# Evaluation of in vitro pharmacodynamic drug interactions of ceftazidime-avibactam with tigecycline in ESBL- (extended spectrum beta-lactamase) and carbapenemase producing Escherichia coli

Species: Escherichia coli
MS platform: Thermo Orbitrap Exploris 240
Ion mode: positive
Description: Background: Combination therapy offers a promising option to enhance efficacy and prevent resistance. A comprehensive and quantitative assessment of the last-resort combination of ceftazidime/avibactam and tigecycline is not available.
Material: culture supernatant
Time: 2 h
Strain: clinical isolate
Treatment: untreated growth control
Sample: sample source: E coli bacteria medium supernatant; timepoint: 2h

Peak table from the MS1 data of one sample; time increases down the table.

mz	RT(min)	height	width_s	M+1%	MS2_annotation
120.0806	4.77	1.6e8	10	7	C8H10N+
132.1017	4.78	2.1e8	4	-	C6H14NO2+
263.1387	4.80	1.1e9	16	15
70.0638	4.80	9.7e6	11	-
70.0650	4.80	9.1e6	14	-
304.1763	4.81	1.9e8	11	14
167.0894	4.81	4.7e7	13	-
86.0963	4.83	1.8e8	8	-	C5H12N+
263.1480	4.83	7.1e6	15	15
86.0963	4.86	1.6e8	5	-	C5H12N+
231.1126	4.87	8.4e6	9	14
86.0963	4.89	1.9e8	4	-	C5H12N+
116.0705	4.91	1.4e7	5	-
86.0963	4.92	2.5e8	3	-	C5H12N+
256.1766	4.95	2.3e8	9	11	C11H22N5O2+
132.1017	4.97	7.0e8	15	0	C6H14NO2+
86.0963	4.97	3.3e8	4	5	C5H12N+
86.0963	5.00	3.3e8	4	5	C5H12N+
133.1050	5.00	4.5e7	16	3
87.0996	5.00	1.8e7	6	2
132.0985	5.01	6.9e6	12	-
329.1492	5.04	3.4e7	12	20
254.1609	5.06	3.7e8	12	11	C11H20N5O2+
116.0705	5.06	1.5e7	15	-
86.0963	5.08	3.1e8	8	-	C5H12N+
132.1017	5.09	3.9e8	17	-	C6H14NO2+
116.0705	5.11	1.6e7	5	-
371.2286	5.11	1.1e7	17	23	C17H31N4O5+
132.1018	5.12	2.9e8	6	-
122.0810	5.12	8.9e6	41	-
260.1425	5.18	2.0e7	9	10	C11H22N3O2S+
116.0705	5.21	1.6e7	5	-
276.1703	5.23	1.3e8	8	15	C15H22N3O2+
320.1635	5.26	3.4e7	9	13	C13H26N3O4S+
301.1292	5.29	1.5e7	17	17	C15H17N4O3+
129.1021	5.31	9.4e6	8	8
118.0862	5.31	8.3e6	9	-
217.1544	5.35	1.0e8	9	11
411.2599	5.35	1.1e7	15	22
374.2282	5.37	1.0e7	10	17
166.0860	5.38	2.3e7	6	-	C9H12NO2+
116.0705	5.38	1.7e7	11	-
132.1037	5.38	6.8e6	4	-	C6H14NO2+
132.1017	5.41	3.2e8	6	0	C6H14NO2+
86.0963	5.41	1.7e8	4	-	C5H12N+
69.0697	5.41	7.7e6	8	-
228.1703	5.43	1.1e8	9	11	C11H22N3O2+
133.1050	5.43	2.1e7	11	-
86.0963	5.44	1.9e8	4	5	C5H12N+
545.3650	5.44	2.7e7	6	29
311.1023	5.44	8.8e6	8	18	C17H15N2O4+
139.1189	5.44	8.2e6	16	-
479.2971	5.44	6.8e6	16	23	C23H39N6O5+
118.0861	5.46	4.0e7	4	-
635.3963	5.46	2.0e7	6	30
356.1578	5.46	2.0e7	6	14	C14H27KN3O5+
312.1914	5.46	1.5e7	14	16
340.1838	5.46	8.7e6	8	13	C14H27N3NaO5+
86.0963	5.48	1.9e8	4	5	C5H12N+
318.2018	5.48	1.1e8	8	13	C14H28N3O5+
415.2548	5.48	2.3e7	17	22	C19H35N4O6+
187.1075	5.48	1.5e7	7	9	C8H15N2O3+
532.3334	5.48	1.4e7	8	27
159.1126	5.48	1.3e7	7	6	C7H15N2O2+
543.3494	5.48	1.1e7	7	25
132.1017	5.49	3.2e8	11	-	C6H14NO2+
86.0963	5.52	1.6e8	6	-	C5H12N+
166.0861	5.52	2.0e7	7	-	C9H12NO2+
226.1548	5.57	1.2e8	12	11	C11H20N3O2+
116.0705	5.57	1.6e7	9	-	C5H10NO2+
118.0861	5.58	9.6e7	4	-
249.1265	5.61	4.6e7	7	10	C10H20N2O3S [M+H]+
295.1648	5.65	9.9e7	7	15
116.0705	5.68	1.6e7	16	-	C5H10NO2+
122.0810	5.68	8.7e6	17	-
254.1609	5.74	5.7e7	8	10	C11H20N5O2+
371.2399	5.74	3.5e7	8	17
119.0894	5.74	1.0e7	16	8
118.0861	5.75	1.8e8	14	0
235.1651	5.78	1.2e7	17	10
332.2177	5.78	1.2e7	8	17	C15H30N3O5+
188.0705	5.81	1.2e7	7	12
118.0861	5.83	1.6e8	5	-
318.2020	5.83	1.6e7	9	15
70.0649	5.83	8.5e6	4	3
532.3334	5.85	9.8e6	7	28
215.1387	5.86	8.1e8	9	11
70.0650	5.88	9.4e6	10	-
295.1649	5.89	8.2e6	7	-
281.1492	5.94	5.5e7	6	14	Tyrosyl-Valine, C14H20N2O4 [M+H]+
122.0810	5.95	9.0e6	10	-
146.1174	5.97	9.9e6	7	7	C7H16NO2+
118.0861	5.98	1.7e7	5	-
104.0527	5.98	1.2e7	3	-	C4H10NS+
133.0316	6.00	3.3e7	5	-	C5H9O2S+
564.3054	6.00	1.7e7	11	24
247.1108	6.03	2.9e8	7	10
350.1740	6.03	1.1e8	8	12
201.1232	6.03	9.4e6	8	9	C9H17N2O3+
596.2773	6.05	2.9e7	6	28
86.0963	6.05	1.6e7	4	-	C5H12N+
118.0862	6.05	9.2e6	8	-
699.3403	6.05	7.3e6	6	32
133.0316	6.06	5.4e7	4	6	C5H9O2S+
388.1300	6.08	1.1e7	8	14
104.0527	6.09	2.7e7	7	-	C4H10NS+
306.1479	6.09	1.2e7	6	13	C12H24N3O4S+
635.3423	6.09	9.4e6	7	29
498.3029	6.09	9.0e6	7	24	C22H40N7O6+
133.0316	6.11	6.4e7	7	5	C5H9O2S+
151.0615	6.12	1.3e7	12	2
156.0720	6.12	6.7e6	12	-
286.1758	6.14	2.6e8	7	14
150.0581	6.14	2.3e8	13	0	Methionine, C5H11NO2S [M+H]+
571.3441	6.14	2.7e7	5	30
324.1316	6.14	9.8e6	7	14
132.1017	6.15	3.2e7	5	-	C6H14NO2+
86.0963	6.17	1.8e7	8	-	C5H12N+
489.2369	6.17	8.7e6	21	22	C21H37N4O7S+
348.2027	6.17	8.1e6	13	17	C17H26N5O3+
116.0705	6.18	1.7e7	17	-
203.1388	6.20	7.4e7	10	9	C9H19N2O3+
295.1761	6.20	1.1e7	20	15	C14H23N4O3+
132.1018	6.23	3.1e7	6	-
86.0963	6.23	1.6e7	8	-	C5H12N+
374.2282	6.25	1.5e7	6	20
226.1548	6.26	5.2e7	10	11	C11H20N3O2+
115.0864	6.32	1.9e7	4	-	C5H11N2O+
233.1493	6.34	1.2e8	4	-
237.1230	6.34	6.6e7	4	12	C12H17N2O3+
116.0704	6.34	2.2e7	4	-
166.0860	6.35	1.9e7	16	-
279.1335	6.35	1.2e7	19	16	tyrosyl-proline, C14H18N2O4 [M+H]+
286.2122	6.35	1.1e7	8	17	C14H28N3O3+
360.2125	6.37	1.1e8	7	17
116.0705	6.37	2.0e7	7	-
342.2020	6.37	1.1e7	7	14	C16H28N3O5+
72.0806	6.42	2.4e7	8	-
233.1493	6.43	2.1e8	9	11
118.0861	6.45	5.0e7	12	-
115.0864	6.45	3.8e7	13	5	C5H11N2O+
72.0806	6.45	3.0e7	6	-
146.0922	6.45	1.4e7	5	6
72.0806	6.48	3.9e7	3	7
320.1965	6.49	8.1e6	14	17	C17H26N3O3+
203.1388	6.52	3.6e7	6	9
118.0861	6.54	1.4e8	4	-
72.0806	6.54	9.4e7	4	3
132.1018	6.56	2.2e7	10	-
267.1337	6.56	2.1e7	7	13	H-Thr-Phe-OH, C13H18N2O4 [M+H]+
440.2499	6.56	1.2e7	6	21	C20H34N5O6+
394.1970	6.56	1.1e7	6	23	C19H28N3O6+
314.2183	6.56	7.7e6	18	16	C14H28N5O3+
101.0595	6.57	2.6e7	4	-	C5H9O2+
118.0860	6.59	2.8e8	5	-
100.0755	6.59	2.3e7	4	-
122.0809	6.59	8.2e6	9	-
72.0806	6.60	1.3e8	6	0
116.0705	6.62	4.4e7	8	-
118.0860	6.63	3.2e8	5	0
101.0596	6.63	5.6e7	4	5	C5H9O2+
100.0756	6.63	2.8e7	5	6
304.1863	6.63	2.0e7	6	14
150.0581	6.63	9.4e6	17	-	Methionine, C5H11NO2S [M+H]+
72.0806	6.65	1.6e8	3	5
118.0860	6.66	2.9e8	3	0
70.0650	6.66	2.5e7	4	-
295.1761	6.66	1.3e7	8	14	C14H23N4O3+
72.0806	6.68	1.8e8	6	4
358.1969	6.68	2.1e7	6	14
119.0893	6.68	1.8e7	11	3
166.0860	6.68	8.3e6	6	-
130.0860	6.68	6.7e6	9	7	C6H12NO2+
72.0806	6.69	1.8e8	10	4
116.0704	6.71	3.7e8	6	-
72.0806	6.71	1.7e8	4	4
213.1232	6.72	2.5e7	27	-	C10H17N2O3+
70.0650	6.74	8.4e7	5	-
70.0650	6.75	1.3e8	5	5
116.0704	6.79	9.6e8	5	-
70.0650	6.82	1.7e8	4	4
497.2711	6.82	1.7e7	11	23
70.0650	6.83	1.7e8	5	5
116.0691	6.85	2.9e7	7	-
70.0650	6.86	1.8e8	4	4
281.1492	6.88	4.8e7	6	15	Val-Tyr, C14H20N2O4 [M+H]+
343.1972	6.88	1.7e7	7	17	C15H27N4O5+
382.1945	6.88	1.3e7	7	20	C16H29N3NaO6+
116.0704	6.89	1.2e9	12	0
70.0650	6.89	1.8e8	8	4
360.2125	6.89	1.8e8	6	16
719.4174	6.89	1.8e7	4	34	C32H59N6O12+
424.2075	6.89	7.9e6	6	27
117.0736	6.91	6.7e7	11	-
71.0683	6.92	8.4e6	6	-
116.0679	6.94	1.1e7	14	-
358.1968	6.95	1.2e8	5	15
158.0922	6.95	1.1e7	9	12	C6H12N3O2+
122.0809	6.95	7.7e6	18	7
116.0703	6.99	6.3e8	4	-
387.2235	7.00	8.9e6	16	21	C17H31N4O6+
162.1122	7.02	8.8e7	6	7	C7H16NO3+
70.0650	7.02	6.2e7	5	-
189.1232	7.03	1.9e7	11	-
86.0963	7.03	1.1e7	15	-	C5H12N+
228.1452	7.05	2.9e7	5	9
72.0806	7.05	1.8e7	4	-
223.1075	7.05	8.0e6	6	12	C11H14N2O3 [M+H]+
166.0861	7.06	9.7e6	29	-
116.0704	7.08	4.0e8	16	-
424.2075	7.08	1.3e7	5	21
118.0860	7.11	2.2e7	5	-
72.0806	7.11	1.6e7	4	-
122.0810	7.14	8.8e6	13	-
221.0953	7.14	7.9e6	5	10	C8H17N2O3S+
300.2027	7.15	9.2e6	6	13	C13H26N5O3+
320.1712	7.19	7.5e7	6	16	C15H22N5O3+
441.2339	7.19	2.0e7	8	21	C20H33N4O7+
189.1231	7.20	6.0e7	6	-
279.1335	7.23	3.6e8	6	15
219.1337	7.23	1.6e8	10	9	Serylleucine, C9H18N2O4 [M+H]+
344.1812	7.23	1.0e7	6	16
86.0963	7.25	1.8e7	7	-	C5H12N+
233.1493	7.26	3.5e7	5	9
213.1232	7.30	4.2e7	15	11
189.1231	7.31	1.5e8	6	8
382.2445	7.31	8.2e7	6	17
414.2343	7.31	4.9e7	5	19
86.0963	7.31	4.2e7	7	-	C5H12N+
239.1136	7.31	2.3e7	6	11	C10H15N4O3+
436.2162	7.31	1.7e7	6	18
173.1282	7.31	8.6e6	9	-	C8H17N2O2+
213.1231	7.34	4.0e7	7	12
221.0951	7.34	3.8e7	4	8
150.0581	7.34	1.0e7	21	-	Methionine, C5H11NO2S [M+H]+
116.0705	7.37	8.9e7	4	-
243.1336	7.37	7.1e7	7	11	C11H19N2O4+
261.1441	7.37	3.5e7	7	11	C11H21N2O5+
150.0582	7.37	8.4e6	6	-
118.0860	7.39	1.4e7	14	-
253.1180	7.39	1.4e7	9	13	C12H17N2O4+
166.0860	7.39	8.8e6	8	-
116.0704	7.40	1.0e8	9	-
300.2026	7.40	8.8e6	5	13	C13H26N5O3+
122.0810	7.40	8.6e6	11	-
72.0806	7.42	1.2e7	8	-
270.1557	7.45	7.6e7	5	10	C11H20N5O3+
469.2551	7.45	1.6e7	5	24
290.1706	7.45	1.5e7	6	11
292.1650	7.46	7.0e7	5	15	C15H22N3O3+
200.1391	7.46	4.3e7	6	9	C9H18N3O2+
328.1264	7.46	3.2e7	4	13	C12H23KN3O5+
72.0806	7.46	1.2e7	9	-
257.0895	7.48	1.1e7	4	8
551.1273	7.49	1.1e7	4	21
295.0452	7.49	7.2e6	4	10
165.0544	7.51	1.3e7	12	10
345.1440	7.51	7.1e6	6	19	Tyr-Tyr, C18H20N2O5 [M+H]+
136.0754	7.51	7.0e6	10	9	C8H10NO+
182.0809	7.53	5.0e7	8	9	C9H12NO3+
382.1968	7.54	1.2e7	6	21	C18H28N3O6+
295.1283	7.54	8.2e6	5	15
344.1811	7.56	1.4e7	5	16
116.0704	7.57	5.8e7	4	-
257.9926	7.57	7.9e6	7	9
116.0704	7.62	6.3e7	8	-
122.0809	7.62	7.9e6	5	-
189.1231	7.65	1.9e7	7	8
118.0860	7.67	9.4e6	14	-
122.0809	7.67	8.6e6	10	-
242.1497	7.67	6.7e6	5	11	C11H20N3O3+
279.1334	7.68	1.4e7	7	14
86.0962	7.68	1.2e7	13	-	C5H12N+
116.0704	7.70	6.5e7	7	-
251.1057	7.71	6.0e7	5	9	C9H19N2O4S+
166.0860	7.71	7.9e6	18	-	C9H12NO2+
382.1969	7.73	9.4e6	7	19	C18H28N3O6+
214.1296	7.76	5.2e7	5	8	C8H16N5O2+
219.1336	7.76	4.0e7	8	10
132.1017	7.76	1.5e7	30	-
258.1557	7.81	5.5e7	5	10	C10H20N5O3+
221.0952	7.81	8.6e6	5	8
116.0704	7.82	5.8e7	7	-
86.0963	7.82	8.3e6	9	-	C5H12N+
414.2343	7.84	1.1e7	7	19
116.0704	7.85	6.0e7	15	-
270.1557	7.85	4.0e7	6	10	C11H20N5O3+
213.1232	7.85	1.3e7	20	13	C10H17N2O3+
86.0963	7.85	8.0e6	23	-	C5H12N+
360.2124	7.90	3.6e7	6	16
401.2866	7.90	2.0e7	9	17	C18H37N6O4+
187.1075	7.90	9.7e6	3	-	C8H15N2O3+
118.0860	7.91	9.4e6	22	-
251.1057	7.93	2.6e7	6	9	C9H19N2O4S+
189.1231	7.94	1.6e7	7	10
122.0810	7.94	8.5e6	7	-
166.0860	7.94	7.7e6	6	-	C9H12NO2+
373.2805	7.97	1.1e7	8	18
295.1284	7.99	1.9e7	4	14
187.1074	8.01	1.7e8	12	0	C8H15N2O3+
358.1968	8.01	2.1e7	7	15
188.1108	8.01	1.5e7	11	3
70.0650	8.01	1.3e7	13	-
219.1336	8.07	3.5e7	7	10
116.0704	8.14	3.5e7	3	-
116.0704	8.18	3.5e7	9	-
189.1231	8.18	1.1e7	5	8
269.1606	8.18	7.4e6	6	14
279.1371	8.18	7.1e6	6	11	C11H23N2O4S+
186.1235	8.18	6.9e6	5	8	C8H16N3O2+
488.8718	8.25	6.9e6	7	7
226.9512	8.27	5.9e7	7	3
158.9638	8.27	2.0e7	8	2
430.9133	8.27	1.8e7	6	7
362.9259	8.27	1.2e7	6	5
498.9005	8.27	1.1e7	6	7
420.8846	8.27	9.5e6	8	6
566.8877	8.27	8.8e6	6	10
80.9477	8.27	7.7e6	5	-
90.9765	8.28	2.1e7	6	1
90.9765	8.31	2.4e7	7	-
80.9477	8.33	1.7e7	6	-
216.9224	8.34	1.9e7	12	2
116.0704	8.45	3.2e7	5	-
80.9477	8.45	7.6e6	4	-
132.1017	8.48	1.0e7	17	-	C6H14NO2+
357.2129	8.53	8.1e6	6	16	C16H29N4O5+
116.0704	8.58	3.7e7	5	-
122.0810	8.58	8.5e6	6	-
187.1075	8.61	1.1e7	3	1	C8H15N2O3+
219.1337	8.61	9.0e6	7	9	C9H19N2O4+
86.0962	8.61	6.9e6	4	-	C5H12N+
261.1442	8.62	1.6e7	9	12
291.1424	8.62	7.8e6	12	11
267.1085	8.62	7.1e6	8	12
295.1284	8.64	6.8e6	5	11
187.1075	8.65	4.3e7	5	0	C8H15N2O3+
116.0704	8.65	3.9e7	16	4
70.0650	8.67	7.5e6	18	5
132.1017	8.71	1.2e7	30	-	C6H14NO2+
269.1605	8.74	1.6e8	11	12
122.0810	8.76	9.6e6	11	-
132.0653	8.77	1.1e7	6	7
344.1811	8.84	4.8e7	5	15
247.1286	8.84	1.5e7	6	11	C10H19N2O5+
90.0548	8.85	2.6e7	5	-
122.0810	8.85	2.3e7	5	-
366.2132	8.85	8.8e6	10	20
175.1075	8.85	7.6e6	11	8	C7H15N2O3+
244.1401	8.87	3.5e7	6	9	C9H18N5O3+
132.0765	8.87	1.1e7	6	3	C4H10N3O2+
205.1180	8.88	1.7e7	6	8
104.0704	8.91	1.2e7	4	-	C4H10NO2+
122.0810	8.93	3.3e8	4	11
261.1441	8.93	1.2e8	7	11	C11H21N2O5+
283.1260	8.93	1.5e7	6	11	C11H20N2NaO5+
90.0548	8.94	3.8e7	5	3
104.0705	8.97	1.0e8	6	-	C4H10NO2+
122.0809	8.99	1.4e9	5	5
104.0704	9.02	1.4e8	7	4	C4H10NO2+
359.2648	9.04	8.1e7	15	18	C17H35N4O4+
381.2467	9.04	1.1e7	8	19
104.0705	9.05	1.2e8	4	5	C4H10NO2+
385.2553	9.05	7.1e6	9	23	C17H33N6O4+
122.0809	9.07	1.4e9	8	4
315.1659	9.07	7.5e6	6	11	C13H23N4O5+
104.0704	9.08	1.3e8	9	-	C4H10NO2+
122.0840	9.10	8.5e6	10	-
217.1180	9.11	5.1e7	6	9	C9H17N2O4+
123.0842	9.13	2.9e7	6	-
261.1441	9.19	1.6e8	6	12	C11H21N2O5+
86.0962	9.19	7.6e6	38	8	C5H12N+
132.0653	9.19	6.8e6	7	6
265.1213	9.21	1.5e7	8	10
116.0704	9.22	3.3e7	6	-
122.0809	9.24	2.0e8	14	-
104.0704	9.24	1.8e7	14	-	C4H10NO2+
230.1132	9.28	9.1e6	7	10	C9H16N3O4+
116.0704	9.33	3.1e7	6	-
366.2131	9.33	2.2e7	9	17
366.1688	9.36	1.0e7	11	16	C14H28N3O6S+
216.1339	9.38	3.4e7	9	10	C9H18N3O3+
387.2709	9.38	1.3e7	12	18
116.0704	9.39	3.3e7	5	-
173.0918	9.39	2.7e7	5	-
267.1084	9.41	3.3e7	8	10
166.0530	9.41	9.6e6	6	6
286.1504	9.44	6.1e7	6	12	C11H20N5O4+
166.0530	9.44	1.3e7	9	5
451.2657	9.44	1.1e7	9	25
132.1017	9.45	1.1e7	28	-	C6H14NO2+
122.0809	9.47	8.5e7	18	-
116.0705	9.47	3.0e7	4	-
173.0918	9.49	4.3e7	7	8
70.0649	9.49	7.2e6	34	-
229.1179	9.52	1.8e7	6	10	C10H17N2O4+
357.2491	9.52	7.3e6	10	18
247.1285	9.52	7.0e6	6	12	C10H19N2O5+
116.0704	9.53	3.2e7	13	-
116.0705	9.61	3.0e7	5	-
